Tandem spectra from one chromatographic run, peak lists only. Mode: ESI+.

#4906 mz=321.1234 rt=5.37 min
#Ion m/z	rel. int.
104.0549	100.0
146.0673	99.4
245.1578	51.4
56.0514	38.5
61.0123	38.5
70.0655	38.5
84.0482	38.5
98.0597	38.5
102.0604	25.7
130.0531	25.7

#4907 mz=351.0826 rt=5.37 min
#Ion m/z	rel. int.
203.9316	100.0
40.9623	50.0
94.9288	50.0
104.8967	50.0
120.0027	50.0
133.1128	50.0
144.9298	50.0
148.0801	50.0
158.1758	50.0
163.0325	50.0

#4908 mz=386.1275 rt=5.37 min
#Ion m/z	rel. int.
154.0477	100.0
257.0897	32.8
76.0414	26.2
84.0470	19.7
130.0547	19.7
238.9961	19.7
311.1004	19.7
74.0110	13.1
137.0196	13.1
169.1359	13.1

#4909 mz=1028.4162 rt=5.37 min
#Ion m/z	rel. int.
1028.4146	100.0
257.0806	4.2
69.0131	2.1
175.1319	2.1
185.1372	2.1
285.2754	2.1
319.0028	2.1
333.9123	2.1
369.1031	2.1
373.8106	2.1

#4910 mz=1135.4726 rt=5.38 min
#Ion m/z	rel. int.
1135.4802	100.0
1028.4011	12.0
230.0413	2.1
1026.3380	2.1
74.9145	1.1
91.9538	1.1
111.8927	1.1
118.8922	1.1
160.9202	1.1
165.0142	1.1

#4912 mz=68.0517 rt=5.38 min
#Ion m/z	rel. int.
41.0415	100.0
68.0532	100.0
54.0142	50.0
42.0333	25.0
47.0454	25.0
53.0016	25.0
40.0188	21.4
44.9571	21.4
48.0220	21.4
52.0219	21.4

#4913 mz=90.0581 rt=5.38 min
#Ion m/z	rel. int.
44.0505	100.0
44.9985	1.7
42.0342	1.7

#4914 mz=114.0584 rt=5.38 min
#Ion m/z	rel. int.
44.0496	100.0
68.0521	20.5
44.9985	12.3
43.0212	8.2
41.0460	4.1
42.0351	4.1
55.0552	4.1
66.9897	4.1
70.0278	4.1
72.0807	4.1

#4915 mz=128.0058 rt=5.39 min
#Ion m/z	rel. int.
55.0552	100.0
82.0668	30.7
42.0333	10.9
56.9630	10.9
79.9783	10.9
96.0686	10.9
40.9713	5.4
84.0843	5.4
113.8890	5.4
46.0577	4.7

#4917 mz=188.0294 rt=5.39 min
#Ion m/z	rel. int.
68.0509	100.0
86.0636	41.2
98.9775	30.2
56.9662	7.7
44.0505	6.3
58.0650	6.3
72.0819	5.0
100.0781	5.0
81.9955	3.8
43.0304	2.5

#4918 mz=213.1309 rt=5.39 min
#Ion m/z	rel. int.
70.0666	100.0
84.0817	18.3
44.0514	12.2
56.9683	12.2
83.0001	12.2
126.0440	12.2
140.0331	12.2
54.9843	6.1
68.0509	6.1
95.0945	6.1

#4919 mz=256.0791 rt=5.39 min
#Ion m/z	rel. int.
124.0434	100.0
70.0655	66.7
98.9761	66.7
114.0240	66.7
123.0609	66.7
56.0576	33.3
116.0771	33.3
135.0541	33.3
154.9227	33.3
165.0791	33.3

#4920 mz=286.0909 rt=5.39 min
#Ion m/z	rel. int.
70.0631	100.0
94.9342	100.0
60.9870	50.0
91.0463	50.0
98.9803	50.0
109.9846	50.0
128.0096	50.0
141.8317	50.0
142.0594	50.0
192.2214	50.0

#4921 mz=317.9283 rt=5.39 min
#Ion m/z	rel. int.
133.9344	100.0
217.0629	100.0
44.0514	66.7
90.0593	66.7
161.9736	66.7
109.9949	33.3
128.0049	33.3
134.8941	33.3
136.0358	33.3
147.0795	33.3

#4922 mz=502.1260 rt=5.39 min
#Ion m/z	rel. int.
243.0497	100.0
258.0638	80.0
155.0329	60.0
324.0627	60.0
90.8627	40.0
140.0248	40.0
142.0376	40.0
183.0282	40.0
202.0033	40.0
238.0734	40.0

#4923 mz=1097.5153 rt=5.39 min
#Ion m/z	rel. int.
1097.5188	100.0
258.0706	9.1
772.2892	9.1
64.0762	4.5
136.0473	4.5
204.1141	4.5
280.9926	4.5
292.7099	4.5
324.0475	4.5
399.1027	4.5

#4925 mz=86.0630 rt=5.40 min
#Ion m/z	rel. int.
68.0520	100.0
41.0405	93.4
44.0523	29.4
58.0671	29.4
42.0323	14.7
56.0386	14.7
46.9692	12.6
49.0185	12.6
53.9822	12.6
57.0415	12.6

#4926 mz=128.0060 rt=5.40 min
#Ion m/z	rel. int.
55.0551	100.0
82.0668	39.3
56.9651	29.4
40.9874	9.8
69.0480	9.8
79.9808	9.8
93.0729	9.8
111.9817	9.8
41.9631	8.4
43.0442	8.4

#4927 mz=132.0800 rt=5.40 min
#Ion m/z	rel. int.
44.0505	100.0
43.0304	22.5
68.0509	5.6
90.0580	5.1
86.0622	3.9

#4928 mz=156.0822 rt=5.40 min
#Ion m/z	rel. int.
90.0566	100.0
44.0495	99.5
68.0509	59.0
110.0730	37.2
86.0635	34.3
83.0602	30.4
43.0295	30.3
58.0661	15.1
95.0616	14.1
72.0580	11.2

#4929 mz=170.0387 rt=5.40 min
#Ion m/z	rel. int.
110.0744	100.0
124.0919	25.9
83.0628	12.8
81.0476	6.2
84.0829	5.0
58.0661	3.7
107.0653	3.7
111.0838	3.7
128.0795	3.7
152.0827	3.7

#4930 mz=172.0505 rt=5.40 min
#Ion m/z	rel. int.
40.9614	100.0
44.0523	13.3
110.0759	10.0
55.0562	6.7
124.0888	6.7
170.1369	6.7
42.0004	3.3
68.0532	3.3
81.0413	3.3
82.0527	3.3

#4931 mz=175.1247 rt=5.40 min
#Ion m/z	rel. int.
70.0678	100.0
60.0565	19.0
56.0492	12.6
74.0097	12.6
43.0304	6.3
44.0477	6.3
54.0349	6.3
58.0671	6.3
71.0511	6.3
84.0829	6.3

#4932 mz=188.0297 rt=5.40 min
#Ion m/z	rel. int.
98.9775	100.0
56.9651	23.9
72.0831	23.9
100.0781	14.9
81.9967	11.2
114.0960	11.2
54.9884	7.5
58.0629	7.5
70.0678	7.5
71.9531	7.5

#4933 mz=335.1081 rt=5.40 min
#Ion m/z	rel. int.
335.1070	100.0
132.0785	58.8
133.0818	37.6
98.9775	28.2
204.1501	28.2
114.0930	18.8
203.0612	18.8
317.0925	18.8
90.0473	9.4
134.0108	9.4

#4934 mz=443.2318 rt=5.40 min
#Ion m/z	rel. int.
213.1301	100.0
70.0666	25.6
74.0617	10.2
195.0825	10.2
264.1382	10.2
407.2065	10.2
86.0948	5.1
116.0786	5.1
136.0439	5.1
187.1079	5.1

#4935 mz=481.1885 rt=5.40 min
#Ion m/z	rel. int.
481.1852	100.0
132.0769	40.0
192.0284	40.0
214.7685	40.0
124.8696	20.0
149.0254	20.0
159.0021	20.0
211.1324	20.0
213.1404	20.0
331.0826	20.0

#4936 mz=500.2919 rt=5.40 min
#Ion m/z	rel. int.
155.0836	100.0
339.2488	99.1
500.2935	74.5
268.1734	66.7
213.1671	36.1
367.2607	36.1
132.0785	24.1
254.1548	24.1
272.1604	24.1
356.2006	24.1

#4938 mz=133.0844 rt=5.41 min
#Ion m/z	rel. int.
44.0523	100.0
45.0542	82.4
43.0304	36.2
91.0623	8.4
90.0566	4.4
69.0539	4.4
133.0867	2.2
88.0857	1.9
42.0351	1.7
87.0638	1.7

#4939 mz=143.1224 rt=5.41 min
#Ion m/z	rel. int.
44.0514	100.0
45.0476	100.0
70.0654	100.0
87.0664	100.0
90.0620	100.0
91.0637	100.0
88.0804	50.0
135.0230	50.0
41.0423	42.8
43.0313	42.8

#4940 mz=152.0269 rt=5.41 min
#Ion m/z	rel. int.
107.0769	100.0
63.0063	75.0
87.0796	50.0
42.0360	25.0
44.0495	25.0
88.9982	25.0
40.9632	21.4
43.0313	21.4
45.9300	21.4
48.0230	21.4

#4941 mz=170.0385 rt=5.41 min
#Ion m/z	rel. int.
110.0730	100.0
124.0903	12.1
83.0654	9.7
81.0476	7.3
56.0513	4.9
84.0881	4.9
93.0607	4.9
100.0781	4.9
111.0823	4.9
152.0255	4.9

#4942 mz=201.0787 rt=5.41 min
#Ion m/z	rel. int.
98.9830	100.0
99.9867	100.0
100.9601	100.0
170.1240	100.0
54.9884	50.0
58.0607	50.0
59.9313	50.0
70.0560	50.0
83.0013	50.0
88.9014	50.0

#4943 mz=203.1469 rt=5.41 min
#Ion m/z	rel. int.
84.0829	100.0
114.0945	81.5
72.0831	42.9
143.1232	30.7
60.0467	12.9
70.0666	6.9
98.0638	4.1
144.1034	3.2
125.1100	3.0
43.0193	2.9

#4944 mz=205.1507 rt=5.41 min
#Ion m/z	rel. int.
84.0816	100.0
114.0975	97.0
72.0807	45.5
85.0289	36.4
116.0967	27.3
143.1266	27.3
73.0888	18.2
74.0737	18.2
90.0633	18.2
98.0610	18.2

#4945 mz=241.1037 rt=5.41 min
#Ion m/z	rel. int.
98.9775	100.0
58.0661	32.3
196.1006	13.5
152.0151	10.8
84.0829	8.1
128.1113	8.1
54.9884	5.4
98.1000	5.4
114.0570	5.4
116.1104	5.4

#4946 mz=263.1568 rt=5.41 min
#Ion m/z	rel. int.
132.0818	100.0
90.0580	35.7
44.0505	3.3

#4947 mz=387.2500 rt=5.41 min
#Ion m/z	rel. int.
132.0818	100.0
90.0580	54.7
44.0505	2.5
114.0705	1.0

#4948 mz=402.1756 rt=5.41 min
#Ion m/z	rel. int.
90.0580	100.0
44.0514	22.6
73.0288	4.5
92.0844	4.5
115.0392	4.5
129.0500	4.5
132.0769	4.5
133.0559	4.5
157.9247	4.5
170.0305	4.5

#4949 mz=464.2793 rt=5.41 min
#Ion m/z	rel. int.
464.2852	100.0
70.0654	10.6
90.0580	10.6
120.0888	10.6
165.1078	10.6
287.1604	10.6
343.0256	10.6
57.0776	5.3
67.9292	5.3
73.0528	5.3

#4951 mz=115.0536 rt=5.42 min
#Ion m/z	rel. int.
44.0533	100.0
55.0542	100.0
70.0420	100.0
42.0333	50.0
115.0574	50.0
41.0406	42.8
47.9277	42.8
50.9160	42.8
53.0385	42.8
56.9323	42.8

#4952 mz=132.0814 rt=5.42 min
#Ion m/z	rel. int.
44.0515	100.0
43.0305	45.3
90.0581	10.5
72.0569	1.5
87.0587	1.2
42.0342	1.1

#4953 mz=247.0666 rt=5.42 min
#Ion m/z	rel. int.
98.9860	100.0
57.0341	4.7
80.9769	4.5
90.0594	2.1
44.0515	2.1
75.0459	1.7
173.0254	1.4

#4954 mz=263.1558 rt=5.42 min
#Ion m/z	rel. int.
132.0820	100.0
90.0581	38.7
44.0505	3.6

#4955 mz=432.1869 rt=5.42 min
#Ion m/z	rel. int.
132.0820	100.0
170.0381	61.6
90.0568	30.7
152.0258	4.1
265.0804	2.0
283.0982	1.8

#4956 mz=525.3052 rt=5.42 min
#Ion m/z	rel. int.
132.0820	100.0
263.1573	29.7
170.0363	2.0

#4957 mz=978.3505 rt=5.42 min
#Ion m/z	rel. int.
132.0820	100.0
978.3634	53.8
585.1371	51.5
716.2085	44.0
263.1550	40.4
170.0436	8.9
316.2651	8.9
324.8604	8.9
350.3582	8.9
376.3664	8.9

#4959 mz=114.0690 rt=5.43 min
#Ion m/z	rel. int.
44.0505	100.0
43.0323	16.2
41.0415	3.2
42.0296	3.2
58.0287	3.2
68.0533	3.2
70.0408	3.2
78.0633	3.2
79.0548	3.2
114.0676	3.2

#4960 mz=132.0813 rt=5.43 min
#Ion m/z	rel. int.
44.0533	100.0
43.0305	57.2
90.0581	12.2
72.0581	1.4
87.0810	1.4
42.0342	1.4

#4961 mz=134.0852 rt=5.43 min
#Ion m/z	rel. int.
44.0505	100.0
90.0581	28.6
43.0295	20.7
72.0569	7.8
45.0542	6.3
87.0836	3.6
92.0589	3.5
69.0470	2.8
68.0498	2.2
91.0625	2.2

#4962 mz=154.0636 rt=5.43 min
#Ion m/z	rel. int.
136.0540	100.0
44.0496	50.0
55.0125	50.0
81.0503	50.0
87.0810	50.0
92.0616	50.0
112.0354	50.0
116.8978	50.0
137.0590	50.0
41.0010	42.8

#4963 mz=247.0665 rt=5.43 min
#Ion m/z	rel. int.
98.9874	100.0
80.9756	3.3
57.0352	2.3
75.0459	1.1

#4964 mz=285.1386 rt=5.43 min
#Ion m/z	rel. int.
136.0523	100.0
98.9888	33.4
154.0634	17.1
136.9373	3.3
57.0331	2.1
80.9731	1.7
192.9608	1.7
112.0399	1.3
118.9244	1.3

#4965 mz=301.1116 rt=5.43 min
#Ion m/z	rel. int.
170.0326	100.0
152.0188	85.6
136.0491	65.9
126.0393	29.1
154.0669	21.8
90.0608	14.6
153.0238	14.6
225.0910	14.6
265.0850	14.6
69.0703	7.3

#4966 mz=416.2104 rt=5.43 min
#Ion m/z	rel. int.
154.0616	100.0
136.0523	49.0
170.0363	12.2
249.9983	9.0
223.1260	8.1
306.0273	6.6
267.1185	5.5
249.1080	4.4
152.0275	3.3
178.0621	3.3

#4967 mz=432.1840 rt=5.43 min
#Ion m/z	rel. int.
170.0363	100.0
152.0292	5.4
283.0911	4.6
265.0781	3.0
154.0616	2.1
301.1008	1.6

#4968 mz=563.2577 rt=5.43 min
#Ion m/z	rel. int.
170.0381	100.0
301.1056	35.7
283.0911	30.9
378.1461	19.3
396.1521	13.0
414.1706	13.0
432.1836	5.6
265.0827	3.9
152.0275	2.9
239.1004	2.2

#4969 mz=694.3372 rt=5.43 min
#Ion m/z	rel. int.
301.1129	100.0
170.0363	78.8
432.1777	30.7
414.1706	9.9
396.1633	8.4
283.0911	4.7
563.2787	4.7
378.1434	3.5
66.0955	1.2
90.0408	1.2

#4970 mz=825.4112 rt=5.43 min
#Ion m/z	rel. int.
432.1836	100.0
301.1105	31.7
563.2620	20.7
170.0363	12.1
433.1921	2.0
430.8640	1.5
545.2439	1.5
694.3530	1.5

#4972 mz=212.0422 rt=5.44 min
#Ion m/z	rel. int.
98.9776	100.0
82.9963	31.7
152.0257	31.7
45.0363	21.1
71.9436	21.1
110.0009	21.1
54.9854	10.6
79.0573	10.6
80.9731	10.6
82.0694	10.6

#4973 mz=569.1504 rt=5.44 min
#Ion m/z	rel. int.
307.0090	100.0
438.0642	16.9
346.0180	15.8
307.1198	9.0
322.9861	9.0
384.9237	7.2
98.9776	3.6
156.8864	3.6
170.0381	3.6
176.0480	3.6

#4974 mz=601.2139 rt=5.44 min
#Ion m/z	rel. int.
339.0655	100.0
207.9935	21.5
470.1273	17.8
307.0041	11.1
83.0219	4.3
88.9665	4.3
132.0723	4.3
170.0381	4.3
245.8977	4.3
299.1578	4.3

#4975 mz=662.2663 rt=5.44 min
#Ion m/z	rel. int.
285.1353	100.0
400.1143	74.2
382.0999	59.6
170.0363	48.5
531.1886	41.5
513.1761	39.2
154.0651	31.5
495.1710	26.9
339.0630	21.5
132.0771	16.1

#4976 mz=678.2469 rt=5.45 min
#Ion m/z	rel. int.
285.1377	100.0
416.0919	26.1
170.0381	22.3
154.0616	19.3
547.1620	16.9
416.2094	15.6
529.1629	13.0
398.0844	10.5
324.0325	5.3
306.0273	4.0

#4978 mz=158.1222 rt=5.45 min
#Ion m/z	rel. int.
158.1228	100.0
84.0830	83.3
116.0727	24.8
85.0886	19.0
74.0605	11.4
73.0289	8.0
98.0959	5.0
58.0661	4.7
86.0963	4.0
44.0514	3.0

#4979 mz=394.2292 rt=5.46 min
#Ion m/z	rel. int.
132.0787	100.0
90.0607	5.5
120.0704	4.2
43.9182	2.8
84.0830	2.8
113.0642	2.8
142.8781	2.8
158.1175	2.8
194.8119	2.8
211.9053	2.8

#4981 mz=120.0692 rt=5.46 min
#Ion m/z	rel. int.
56.0513	100.0
74.0617	17.8
57.0351	13.7
46.0291	2.2
58.0672	1.8
102.0930	1.5

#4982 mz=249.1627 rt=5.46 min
#Ion m/z	rel. int.
118.0905	100.0
56.0503	27.5
132.0802	11.3
74.0605	6.3
98.9845	4.4
90.0567	4.2
58.0672	3.4
57.0362	2.5
59.0739	1.7
84.0430	1.7

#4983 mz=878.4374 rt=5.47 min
#Ion m/z	rel. int.
878.4410	100.0
688.3403	5.8
118.0890	3.0
789.3914	3.0
660.3358	2.3
670.3189	2.3
63.9379	1.5
207.9954	1.5
321.3512	1.5
391.2189	1.5

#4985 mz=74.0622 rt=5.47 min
#Ion m/z	rel. int.
57.0341	100.0
56.0524	98.9
44.0514	33.8
45.0363	33.8
43.0194	20.3
54.0039	20.3
59.0382	20.3
74.0617	20.3
41.0064	13.5
42.0378	13.5

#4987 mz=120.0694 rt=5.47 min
#Ion m/z	rel. int.
56.0513	100.0
74.0617	18.2
57.0351	15.6
46.0301	2.0

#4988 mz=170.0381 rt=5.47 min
#Ion m/z	rel. int.
56.0513	100.0
74.0617	24.4
57.0341	12.2
124.0919	6.4
83.0616	3.7
96.0700	1.5
45.0334	1.1
59.0728	1.1
81.0464	1.1
84.0469	1.1

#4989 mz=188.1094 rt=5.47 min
#Ion m/z	rel. int.
84.0469	100.0
130.0530	9.6
85.0302	5.1
56.0503	4.6
59.0609	3.3
60.0446	2.9
42.0333	2.6
83.0616	2.4
102.0575	2.4
101.0717	2.2

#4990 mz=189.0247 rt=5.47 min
#Ion m/z	rel. int.
84.0830	100.0
85.0496	7.2
126.0960	6.1
72.9604	5.4
113.9910	3.4
130.0898	2.4
69.9984	2.0
56.9683	1.6
56.0524	1.2
67.9825	1.2

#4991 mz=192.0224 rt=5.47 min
#Ion m/z	rel. int.
84.0817	100.0
44.0486	19.4
56.0503	19.4
85.0483	19.4
113.9925	19.4
126.0929	19.4
52.9403	9.7
56.9651	9.7
59.0469	9.7
60.8915	9.7

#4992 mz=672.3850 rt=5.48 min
#Ion m/z	rel. int.
371.1711	100.0
470.2366	96.4
541.2897	47.5
258.1225	23.9
553.0287	19.1
114.0585	14.3
243.1088	14.3
260.1336	14.3
531.1525	14.3
244.9904	9.5

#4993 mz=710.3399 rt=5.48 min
#Ion m/z	rel. int.
710.3451	100.0
180.0081	22.7
591.1145	22.7
363.0849	17.0
547.0728	17.0
195.9866	11.4
250.1003	11.4
321.0666	11.4
329.1167	11.4
450.0308	11.4

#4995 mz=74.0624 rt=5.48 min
#Ion m/z	rel. int.
56.0513	100.0
57.0351	79.3
44.0514	34.4
43.0193	20.5
41.0280	16.4
42.0351	16.4
45.0353	12.3
53.0139	12.3
59.0393	12.3
74.0629	12.3

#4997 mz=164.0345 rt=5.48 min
#Ion m/z	rel. int.
62.9829	100.0
56.0502	3.2
120.0041	1.9

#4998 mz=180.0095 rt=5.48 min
#Ion m/z	rel. int.
78.9572	100.0
45.0372	75.0
62.9852	75.0
56.9672	50.0
57.0744	50.0
64.9329	50.0
61.0122	25.0
74.0617	25.0
120.0657	25.0
134.0580	25.0

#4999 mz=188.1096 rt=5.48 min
#Ion m/z	rel. int.
84.0468	100.0
130.0513	8.0
85.0289	4.7
56.0492	3.2
83.0615	2.7
59.0620	2.4
42.0351	2.2
101.0745	2.2
60.0478	1.9
102.0575	1.9

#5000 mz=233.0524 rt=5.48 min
#Ion m/z	rel. int.
84.0456	100.0
113.9940	16.0
130.0529	12.5
69.9972	5.0
72.9616	5.0
83.0628	5.0
85.0328	5.0
97.0782	5.0
101.0759	5.0
174.0638	5.0

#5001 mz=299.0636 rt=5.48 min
#Ion m/z	rel. int.
153.9812	100.0
211.0058	23.7
192.9917	6.1
72.9604	1.2
80.9591	1.2
172.0007	1.2
179.9930	1.2
193.9985	1.2
212.9866	1.2
215.1641	1.2

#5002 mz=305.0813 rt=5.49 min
#Ion m/z	rel. int.
164.0352	100.0
120.0056	35.4
62.9840	6.0

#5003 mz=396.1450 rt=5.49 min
#Ion m/z	rel. int.
189.0256	100.0
164.0352	48.3
120.0056	14.9
233.0519	10.9
207.0377	6.2
113.9895	5.0
62.9818	4.0
186.0215	2.0
243.0562	2.0

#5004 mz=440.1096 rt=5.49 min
#Ion m/z	rel. int.
277.0183	100.0
321.0463	64.7
232.9876	37.0
352.0565	29.5
250.9967	27.7
396.0789	27.7
164.0352	26.7
308.0240	21.6
211.0099	15.6
180.0119	9.3

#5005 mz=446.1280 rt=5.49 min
#Ion m/z	rel. int.
164.0352	100.0
305.0836	19.1
120.0056	5.4
446.1336	1.0

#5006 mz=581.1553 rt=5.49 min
#Ion m/z	rel. int.
164.0370	100.0
440.1104	39.0
462.0924	38.4
418.0603	18.6
581.1622	15.6
305.0762	11.6
396.0844	8.9
374.0357	5.5
120.0072	4.2
321.0413	4.2

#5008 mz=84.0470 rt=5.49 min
#Ion m/z	rel. int.
42.0351	100.0
41.0424	31.6
43.0212	21.1
56.0523	21.1
84.0507	21.1
54.0194	10.5
65.0564	10.5
50.9450	9.0
54.9947	9.0
57.0765	9.0

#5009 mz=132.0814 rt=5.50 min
#Ion m/z	rel. int.
44.0514	100.0
43.0304	20.0
90.0566	6.1
68.0520	3.1
86.0622	2.0
72.0580	1.7
87.0573	1.3
42.0341	1.2

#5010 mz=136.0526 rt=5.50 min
#Ion m/z	rel. int.
119.0346	100.0
90.0566	46.0
91.0597	34.5
92.0265	34.5
43.0295	23.0
44.0505	23.0
58.0639	23.0
65.0394	23.0
68.0555	23.0
82.0426	23.0

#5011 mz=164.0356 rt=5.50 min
#Ion m/z	rel. int.
62.9829	100.0
120.0056	1.7

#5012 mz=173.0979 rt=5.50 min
#Ion m/z	rel. int.
70.0666	100.0
62.9829	5.6

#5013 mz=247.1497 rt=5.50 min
#Ion m/z	rel. int.
70.0654	100.0
175.1242	41.7
188.0954	35.2
116.0725	34.9
60.0576	25.8
115.0919	21.5
74.0254	15.9
142.0895	12.6
120.0056	12.3
62.9863	12.1

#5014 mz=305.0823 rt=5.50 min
#Ion m/z	rel. int.
164.0352	100.0
120.0072	31.7
62.9818	6.0

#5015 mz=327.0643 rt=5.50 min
#Ion m/z	rel. int.
141.9906	100.0
164.0352	83.2
159.9996	20.1
120.0072	19.4
239.0045	16.0
118.9993	5.4
112.9610	5.0
62.9829	4.3
117.9942	4.3
98.9915	3.4

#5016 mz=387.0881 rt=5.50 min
#Ion m/z	rel. int.
164.0334	100.0
120.0072	11.7
62.9818	2.6
141.9873	2.3
239.0023	1.5
305.0860	1.2

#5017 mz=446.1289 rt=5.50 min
#Ion m/z	rel. int.
164.0352	100.0
305.0811	18.7
120.0072	9.2
446.1306	1.6
261.0524	1.2

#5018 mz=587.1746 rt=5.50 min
#Ion m/z	rel. int.
446.1247	100.0
305.0836	37.4
164.0334	30.8
587.1779	4.3
120.0087	3.4
402.0954	2.7
239.0066	1.4
261.0592	1.4
295.0177	1.4
327.0598	1.4

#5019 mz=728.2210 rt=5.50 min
#Ion m/z	rel. int.
446.1247	100.0
587.1676	24.6
728.2253	19.2
164.0388	11.8
305.0836	7.0
609.1716	5.3
180.0005	3.5
402.0982	3.5
519.9471	3.5
67.0046	1.8

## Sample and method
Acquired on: ABI Sciex 6600 TripleTOF
Run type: pooled QC
Sample: treatment: quality control; material: Breast cancer cells; chromatography: Reversed phase; ACQUITY UPLC BEH Amide (100 x 2.1mm,1.7um)
Dataset: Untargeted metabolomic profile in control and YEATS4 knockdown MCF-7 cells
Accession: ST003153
